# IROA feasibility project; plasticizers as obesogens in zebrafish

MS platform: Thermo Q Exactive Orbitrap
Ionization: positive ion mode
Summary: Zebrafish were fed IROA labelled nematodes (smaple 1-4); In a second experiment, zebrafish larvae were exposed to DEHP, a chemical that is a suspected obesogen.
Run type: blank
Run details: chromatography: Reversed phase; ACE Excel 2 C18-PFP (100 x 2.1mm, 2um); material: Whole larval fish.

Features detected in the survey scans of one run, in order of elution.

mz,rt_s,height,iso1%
95.060,945,6.7e4,-
94.065,945,4.9e4,-
94.040,945,3.8e4,-
393.200,945,6.3e4,-
113.071,945,5.8e4,-
83.041,945,4.5e4,-
71.083,945,3.8e4,-
83.056,945,3.8e4,-
256.300,946,1.8e5,17
71.085,946,1.8e5,-
74.096,946,5.6e4,-
85.101,946,7.0e4,-
325.309,946,3.8e4,-
219.175,947,7.9e4,-
83.040,947,5.5e4,-
87.055,947,5.3e4,-
433.983,947,4.6e4,-
810.600,947,2.8e5,-
243.183,947,6.4e4,-
304.297,947,1.0e5,-
81.520,947,4.1e4,-
241.891,947,8.5e4,-
453.241,947,7.2e4,-
242.685,947,5.3e4,-
832.579,947,3.8e4,-
211.206,947,3.6e4,-
242.672,948,4.9e4,-
452.241,948,2.4e5,-
71.085,948,1.4e5,-
90.526,948,1.4e5,-
85.076,948,7.6e4,-
393.198,948,6.9e4,-
782.562,948,6.3e4,-
187.126,949,7.1e4,-
356.351,949,7.3e4,-
427.243,949,1.1e5,31
81.521,949,5.0e4,-
786.595,949,4.5e4,-
74.060,949,1.6e5,-
422.290,949,1.4e5,30
405.262,949,1.2e5,31
97.076,949,8.6e4,-
331.285,949,7.4e4,37
646.537,949,6.6e4,41
109.101,949,5.5e4,-
313.272,949,5.1e4,-
127.112,950,2.4e5,8
83.081,950,4.0e4,-
71.085,950,1.2e5,-
84.057,950,6.8e4,-
83.040,950,4.9e4,-
111.522,950,3.7e4,-
83.080,951,5.0e4,-
85.076,951,1.4e5,-
80.948,951,8.8e4,-
96.056,951,3.6e4,-
434.464,952,4.4e4,19
411.211,952,4.3e4,-
90.507,952,3.9e4,-
242.180,952,1.7e5,-
97.076,952,7.2e4,-
85.076,952,1.2e5,-
84.058,953,6.0e4,-
81.520,954,3.8e4,-
434.476,954,3.7e4,-
85.076,955,1.5e5,-
242.179,955,8.5e4,16
97.076,955,7.4e4,-
83.041,955,4.1e4,-
88.076,955,1.2e5,-
437.231,955,1.5e5,-
85.076,957,1.5e5,-
88.076,957,1.2e5,-
90.526,957,9.1e4,-
393.200,959,6.1e4,38
88.076,960,1.1e5,-
113.071,961,4.4e4,-
90.976,961,1.3e5,-
90.526,961,8.0e4,-
259.189,963,4.8e4,22
337.235,963,3.2e5,21
332.278,963,2.3e5,22
85.076,963,9.9e4,-
434.476,963,3.6e4,30
433.996,964,3.6e4,-
88.076,964,1.1e5,-
85.076,965,1.3e5,-
123.079,965,3.7e4,-
256.263,965,2.1e5,-
313.272,965,1.7e5,19
81.045,966,1.2e5,-
255.231,966,8.5e4,19
113.071,966,5.5e4,-
257.266,966,3.7e4,-
389.268,966,8.6e4,26
88.076,967,1.1e5,-
429.261,967,3.7e4,27
427.243,969,5.8e4,26
127.111,969,2.5e5,9
422.291,969,5.8e4,29
